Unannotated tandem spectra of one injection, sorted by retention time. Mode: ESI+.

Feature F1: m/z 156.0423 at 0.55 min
52.0586 2
53.9075 2
57.0848 2
72.9375 40
73.9379 4
74.0968 13
74.9378 3
90.9479 12
112.0524 3
113.9638 65
114.9659 6
115.9641 8
130.0634 12
131.9742 27
132.9596 3
132.9768 4
133.9743 4
156.0424 100

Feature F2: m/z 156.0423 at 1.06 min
72.9375 34
73.9382 3
74.0970 15
74.1008 3
90.9478 11
108.9585 3
113.9639 56
114.9653 10
115.9643 6
130.0633 11
131.9745 24
132.9757 3
134.0887 2
153.1046 3
156.0424 100

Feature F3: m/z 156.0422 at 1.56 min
72.9375 33
74.0967 12
90.9477 10
108.9576 3
113.9638 53
114.9670 3
115.9643 5
130.0629 9
131.9745 31
133.9758 3
139.9823 4
156.0423 100

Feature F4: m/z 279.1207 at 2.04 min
64.9780 7
80.9482 23
149.0236 11
191.1048 12
221.1150 15
261.1471 9
279.1207 100

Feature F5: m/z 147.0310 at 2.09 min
64.9277 3
97.0078 3
119.0860 2
122.0195 6
123.9646 13
124.0151 100
130.0289 2
142.0258 13
147.0312 3

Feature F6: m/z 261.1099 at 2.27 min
58.2299 5
65.3851 5
83.8349 7
108.1773 6
126.5276 7
261.1089 100

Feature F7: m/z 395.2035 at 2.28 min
123.0420 8
137.0573 5
177.0889 5
181.0831 16
215.1271 6
237.1097 14
395.2037 100

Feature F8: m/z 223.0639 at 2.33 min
78.9545 25
93.0702 28
95.0855 43
107.0853 39
109.1015 40
111.0807 25
123.0805 37
147.1173 45
163.1485 41
165.0891 28
170.9893 24
196.8255 25
200.9727 41
223.0631 100

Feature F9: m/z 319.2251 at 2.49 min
64.9778 7
142.1510 7
319.2244 100

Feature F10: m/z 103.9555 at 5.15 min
54.8935 5
62.9295 100

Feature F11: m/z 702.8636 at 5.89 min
90.9768 47
158.9644 51
226.9519 100
227.9547 3
294.9405 2
362.9265 11
653.8476 2

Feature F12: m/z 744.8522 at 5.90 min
64.9779 53
76.9678 2
90.9768 5
158.9652 4
171.0043 2
200.9524 100
226.9509 5
336.9279 22

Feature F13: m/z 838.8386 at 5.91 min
60.9226 4
90.9767 34
158.9644 51
226.9518 100
355.3308 5
362.9259 16
430.9148 16
500.1898 5
502.3087 5
671.9276 5

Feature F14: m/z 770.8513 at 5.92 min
90.9769 49
132.0099 5
158.9644 57
214.9287 5
226.9518 100
241.0888 6
247.2649 5
311.9703 5
362.9266 16
430.9131 6
443.7251 5
494.1627 6
536.3060 5
552.6465 6
580.4646 5

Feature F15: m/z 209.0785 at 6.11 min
115.9641 4
117.9597 100
118.9675 4
135.9703 44
158.9864 5
167.9865 10
185.9972 17
209.0789 5

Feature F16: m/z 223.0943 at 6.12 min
66.9734 6
68.0781 6
95.0744 7
113.9638 10
125.0215 16
140.8179 7
146.8854 9
153.9591 10
155.9749 51
163.8170 7
165.0889 14
174.9928 7
177.9563 19
200.9722 41
223.0947 100

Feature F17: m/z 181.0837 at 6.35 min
57.9354 5
70.9420 6
72.9374 7
90.9476 4
98.9616 5
111.9686 11
113.9637 18
116.0023 4
116.9721 100
123.0418 19
129.9790 4
131.9747 9
139.9881 34
140.0687 17
148.9618 9
157.9743 7
176.9816 16
181.0840 13

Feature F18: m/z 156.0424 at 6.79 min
72.9375 61
73.9380 6
74.0969 12
74.9380 3
90.9478 25
96.9378 2
102.9483 2
108.9584 5
113.9639 100
114.9655 8
115.9643 11
130.0632 10
131.9744 50
132.9767 6
133.9748 5
156.0424 92

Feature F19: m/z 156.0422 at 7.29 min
53.0723 2
66.9907 2
70.9198 3
72.9375 36
74.0968 15
90.9479 12
93.1203 3
113.9638 47
114.9653 6
115.9643 5
130.0631 7
131.9744 25
132.9586 3
132.9766 3
133.9734 3
140.9507 2
156.0423 100

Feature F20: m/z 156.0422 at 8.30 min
72.9374 40
73.9379 3
74.0968 23
90.9477 14
113.9638 62
114.9655 5
115.9643 7
130.0629 11
131.9745 29
132.9752 4
139.9824 5
156.0423 100

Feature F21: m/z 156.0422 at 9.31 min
72.9375 24
73.9381 4
74.0968 16
90.9477 9
113.9639 40
130.0628 9
131.9743 19
132.9758 3
156.0423 100

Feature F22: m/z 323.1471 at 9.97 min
85.0246 8
111.9702 6
235.1307 20
265.1051 20
323.1470 100

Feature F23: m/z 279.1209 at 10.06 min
80.9482 18
81.0066 5
84.9157 5
90.9771 6
191.1057 8
221.1147 6
227.2571 6
279.1209 100

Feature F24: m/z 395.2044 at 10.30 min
62.9052 4
95.0849 6
123.0418 14
181.0835 13
193.0821 5
209.1167 6
223.0956 5
237.1102 13
310.1564 6
343.8689 5
395.2038 100

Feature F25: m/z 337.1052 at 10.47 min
64.9778 22
108.9874 5
123.0418 9
140.1808 5
153.0907 5
163.0741 6
279.1214 6
337.1041 100

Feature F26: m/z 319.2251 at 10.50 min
79.0466 6
96.0204 8
107.0850 7
179.0664 8
319.2250 100

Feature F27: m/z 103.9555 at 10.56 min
58.0657 7
62.9295 100
95.0493 2

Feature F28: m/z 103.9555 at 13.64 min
60.0169 4
62.9295 100
103.9563 5

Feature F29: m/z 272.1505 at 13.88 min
98.0599 8
124.0871 63
141.9275 6
148.0870 68
149.0717 9
150.1032 7
172.0883 9
189.1138 19
213.1140 6
230.1403 70
231.1240 21
231.1439 9
254.2471 18
272.1477 100

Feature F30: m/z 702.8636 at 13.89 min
90.9768 44
158.9643 57
226.9518 100
227.9548 3
294.9389 3
302.7018 2
362.9267 12

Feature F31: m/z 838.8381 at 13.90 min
90.9769 32
112.8573 4
140.1854 4
158.9642 54
226.9518 100
269.1295 5
362.9269 14
430.9131 12

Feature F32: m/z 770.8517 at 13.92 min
90.9768 48
158.9647 52
226.9520 100
244.9072 6
361.0133 6
362.9273 15
370.1050 7
483.7748 6
520.6711 5
536.4191 8
556.3911 7

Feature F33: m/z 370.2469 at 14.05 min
123.0418 13
124.0872 100
124.9407 5
181.0837 10
295.1581 5

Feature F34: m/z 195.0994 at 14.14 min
58.0657 6
72.9375 15
90.9477 5
112.9670 3
113.9638 100
123.0418 2
130.9776 2
131.9744 59
135.0442 23
136.0476 3
154.9905 4
172.9897 5
191.0007 3
195.0998 4

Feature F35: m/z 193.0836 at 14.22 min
57.8886 3
58.0657 29
70.9421 9
84.9601 7
102.9165 3
105.0703 4
107.0492 4
111.9685 45
129.9790 29
133.0652 9
135.0441 100
151.1110 6
170.9139 9
188.9246 32
193.0835 13

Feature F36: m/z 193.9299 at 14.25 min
58.0657 32
59.0735 2
70.9422 5
84.9598 10
102.9704 3
107.0490 4
111.9684 34
129.9792 17
135.0441 100
170.9141 3
170.9942 2
188.9245 15
193.9296 7

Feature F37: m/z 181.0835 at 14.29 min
56.9653 10
57.9353 5
72.9374 9
98.9615 6
111.9686 12
112.9670 5
113.9638 23
116.0022 5
116.9720 100
123.0419 9
129.9790 5
131.9745 13
139.9881 35
140.0683 11
148.9619 9
157.9738 4
171.9773 3
181.0839 5

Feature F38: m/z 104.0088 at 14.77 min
60.9870 6
78.9974 17
84.9600 3
97.0078 100
99.0035 6

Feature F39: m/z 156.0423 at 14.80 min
72.9376 48
73.9378 3
74.0969 16
74.9379 3
90.9479 17
91.9477 2
102.9484 3
108.9585 4
113.9639 70
114.9483 2
114.9655 9
115.9644 12
120.0809 2
130.0629 10
131.9744 33
132.9601 2
132.9769 4
156.0424 100

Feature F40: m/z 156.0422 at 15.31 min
66.0165 2
72.9375 32
73.8952 2
74.0968 11
90.9478 13
112.0520 3
113.9638 42
114.9660 7
115.9640 8
130.0629 10
131.9745 24
156.0423 100

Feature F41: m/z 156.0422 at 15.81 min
72.9375 39
73.9380 6
74.0967 12
74.9377 3
90.9477 16
113.9638 61
114.9652 4
115.9645 7
127.0274 3
130.0632 12
131.8277 3
131.9742 27
132.9766 4
139.9824 4
156.0423 100

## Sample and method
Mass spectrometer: Q Exactive
Run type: blank
Method: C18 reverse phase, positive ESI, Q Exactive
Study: SD Zoo - Rhino fecal samples 2019
